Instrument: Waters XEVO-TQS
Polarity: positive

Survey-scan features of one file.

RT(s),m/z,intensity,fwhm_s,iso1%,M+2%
38,611.481,5.6e7,7,-,-
38,611.353,5.5e7,8,-,-
38,611.737,5.4e7,7,-,-
38,611.417,5.2e7,8,-,-
39,831.922,3.7e7,8,-,-
39,831.858,3.6e7,7,-,-
40,487.429,4.5e7,269,-,-
40,831.794,3.1e7,25,-,-
40,831.538,3.0e7,7,-,-
40,831.602,2.6e7,7,-,-
41,487.301,4.4e7,222,-,-
42,487.109,4.4e7,239,-,-
42,487.621,3.9e7,167,-,-
42,487.685,3.3e7,181,-,-
43,486.917,4.5e7,179,-,-
43,487.365,4.5e7,180,-,-
43,486.981,4.3e7,228,-,-
43,459.775,3.0e7,171,-,-
43,326.498,2.2e7,131,-,-
43,326.113,2.1e7,175,-,-
43,326.049,2.1e7,270,-,-
43,326.626,1.7e7,135,-,-
43,402.227,1.7e7,462,-,-
43,325.857,1.4e7,95,-,-
43,686.563,1.3e7,142,-,-
44,487.173,4.5e7,250,-,-
44,326.305,2.4e7,174,-,-
44,459.967,1.5e7,179,-,-
44,460.415,1.4e7,211,-,-
44,536.397,1.2e7,14,-,-
46,268.434,1.6e7,400,-,-
46,325.921,1.6e7,187,-,-
46,401.971,1.4e7,510,-,-
47,487.237,4.7e7,297,-,-
47,239.754,1.9e7,418,-,-
47,570.195,1.5e7,143,-,-
47,402.035,1.4e7,334,-,-
48,305.628,3.3e7,409,-,-
48,240.394,3.2e7,404,-,-
48,326.177,2.1e7,197,-,-
48,305.692,1.7e7,430,-,-
48,570.515,1.5e7,161,-,-
49,402.419,1.6e7,457,-,-
50,485.764,2.9e7,179,-,-
51,459.711,3.8e7,244,-,-
51,570.131,1.5e7,67,-,-
52,402.291,1.7e7,451,-,-
52,570.451,1.5e7,192,-,-
53,334.756,2.1e7,237,-,-
53,325.985,1.9e7,180,-,-
53,402.099,1.8e7,452,-,-
53,402.163,1.7e7,453,-,-
53,460.287,1.5e7,210,-,-
53,683.362,1.3e7,115,-,-
54,487.557,4.1e7,241,-,-
54,268.306,1.8e7,396,-,-
54,460.223,1.4e7,163,-,-
54,335.204,1.3e7,8,-,-
54,487.941,1.2e7,20,-,-
54,335.332,1.2e7,15,-,-
55,459.839,2.2e7,165,-,-
55,388.592,1.9e7,366,-,-
55,402.355,1.7e7,464,-,-
55,402.483,1.5e7,365,-,-
55,402.548,1.5e7,264,-,-
56,686.499,1.4e7,144,-,-
57,535.565,1.3e7,76,-,-
58,686.371,1.6e7,178,-,-
65,460.031,1.5e7,215,-,-
65,686.883,1.3e7,387,-,-
71,359.594,3.7e7,11,-,-
74,180.727,1.3e7,31,-,-
75,686.691,1.3e7,144,-,-
77,536.333,1.3e7,48,-,-
78,239.946,3.0e7,416,-,-
80,686.627,1.2e7,138,-,-
83,331.555,1.5e7,49,-,-
85,240.586,1.7e7,392,-,-
86,240.010,3.2e7,401,-,-
89,362.666,3.2e7,382,-,-
89,686.435,1.6e7,144,-,-
89,460.352,1.5e7,155,-,-
90,268.498,1.6e7,311,-,-
90,687.139,1.2e7,66,-,-
92,326.690,1.2e7,26,-,-
95,91.095,1.2e7,6,-,-
97,268.370,1.6e7,423,-,-
98,334.820,1.5e7,296,-,-
101,459.903,1.6e7,294,-,-
102,362.730,2.0e7,399,-,-
102,362.794,1.3e7,286,-,-
103,303.644,4.8e7,224,-,-
104,460.159,1.6e7,162,-,-
106,305.756,1.4e7,295,-,-
106,331.555,1.3e7,25,-,-
107,687.075,1.3e7,147,-,-
107,334.884,1.3e7,63,-,-
108,686.819,1.3e7,86,-,-
108,387.760,1.2e7,46,-,-
109,687.011,1.2e7,388,-,-
115,686.755,1.3e7,205,-,-
126,335.140,1.2e7,36,-,-
129,331.555,1.3e7,185,-,-
214,180.727,2.7e7,150,-,-
222,180.855,3.0e7,134,-,-
224,139.561,4.0e7,135,-,-
224,180.535,1.8e7,137,-,-
226,139.881,6.4e7,122,-,-
226,140.393,1.6e7,103,-,-
228,140.265,4.8e7,109,-,-
228,180.599,2.2e7,127,-,-
229,181.047,3.1e7,153,-,-
229,180.663,2.5e7,112,-,-
230,180.919,2.8e7,141,-,-
231,139.945,7.0e7,131,-,-
231,140.201,6.2e7,128,-,-
231,139.753,6.0e7,145,-,-
231,139.497,3.1e7,116,-,-
231,180.791,2.7e7,152,-,-
232,140.137,6.7e7,128,-,-
232,181.111,3.0e7,148,-,-
233,181.175,2.9e7,139,-,-
234,139.817,6.1e7,134,-,-
234,139.689,5.4e7,144,-,-
234,181.239,2.8e7,110,-,-
235,140.073,6.6e7,123,-,-
235,140.009,6.5e7,149,-,-
235,139.625,5.0e7,140,-,-
235,140.329,2.6e7,134,-,-
236,180.983,2.9e7,160,-,-
238,181.303,2.0e7,142,-,-
259,267.730,1.3e7,247,-,-
274,799.215,1.4e7,249,-,-
283,799.727,1.3e7,173,-,-
287,799.983,1.3e7,192,-,-
288,268.242,1.7e7,432,-,-
289,267.794,1.6e7,350,-,-
295,799.343,1.3e7,252,-,-
302,267.858,1.9e7,411,-,-
302,388.656,1.3e7,92,-,-
303,610.393,1.2e7,28,-,-
305,800.047,1.3e7,58,-,-
307,799.151,1.5e7,302,-,-
308,799.087,1.5e7,296,-,-
313,798.639,1.6e7,302,-,-
313,798.703,1.6e7,315,-,-
313,798.767,1.5e7,297,-,-
313,798.895,1.5e7,310,-,-
314,799.023,1.5e7,309,-,-
316,798.511,1.5e7,278,-,-
316,798.575,1.5e7,294,-,-
322,799.279,1.4e7,251,-,-
323,799.535,1.4e7,213,-,-
323,832.498,1.2e7,32,-,-
329,799.471,1.2e7,244,-,-
331,331.555,1.2e7,32,-,-
333,832.754,1.3e7,22,-,-
333,832.242,1.2e7,67,-,-
334,798.959,1.6e7,316,-,-
336,798.831,1.6e7,306,-,-
336,798.447,1.3e7,280,-,-
341,686.755,1.2e7,179,-,-
350,686.563,1.3e7,187,-,-
356,118.113,1.2e7,20,-,-
359,831.730,1.4e7,151,-,-
360,686.947,1.5e7,167,-,-
360,687.075,1.3e7,194,-,-
360,686.691,1.2e7,259,-,-
362,760.747,1.9e7,213,-,-
363,798.383,1.2e7,192,-,-
373,622.042,1.3e7,61,-,-
375,686.499,1.2e7,229,-,-
376,758.891,3.7e7,224,-,-
377,686.435,1.4e7,217,-,-
378,761.003,1.8e7,219,-,-
378,761.067,1.8e7,197,-,-
378,178.998,1.8e7,236,-,-
379,760.107,3.0e7,207,-,-
380,831.666,1.2e7,80,-,-
381,757.611,4.3e7,211,-,-
381,758.699,3.8e7,224,-,-
381,759.659,3.2e7,220,-,-
381,760.299,2.7e7,200,-,-
382,759.211,3.3e7,210,-,-
382,683.362,1.3e7,188,-,-
383,758.507,3.6e7,208,-,-
383,759.851,3.2e7,207,-,-
384,759.019,3.6e7,205,-,-
384,760.555,1.9e7,208,-,-
385,758.443,3.7e7,210,-,-
385,401.907,1.3e7,171,-,-
386,758.955,3.7e7,199,-,-
386,759.339,3.1e7,207,-,-
386,760.875,2.1e7,211,-,-
386,757.355,1.9e7,201,-,-
387,759.979,3.3e7,213,-,-
388,758.379,3.8e7,208,-,-
388,760.619,1.9e7,213,-,-
391,325.921,1.3e7,56,-,-
392,759.275,3.1e7,201,-,-
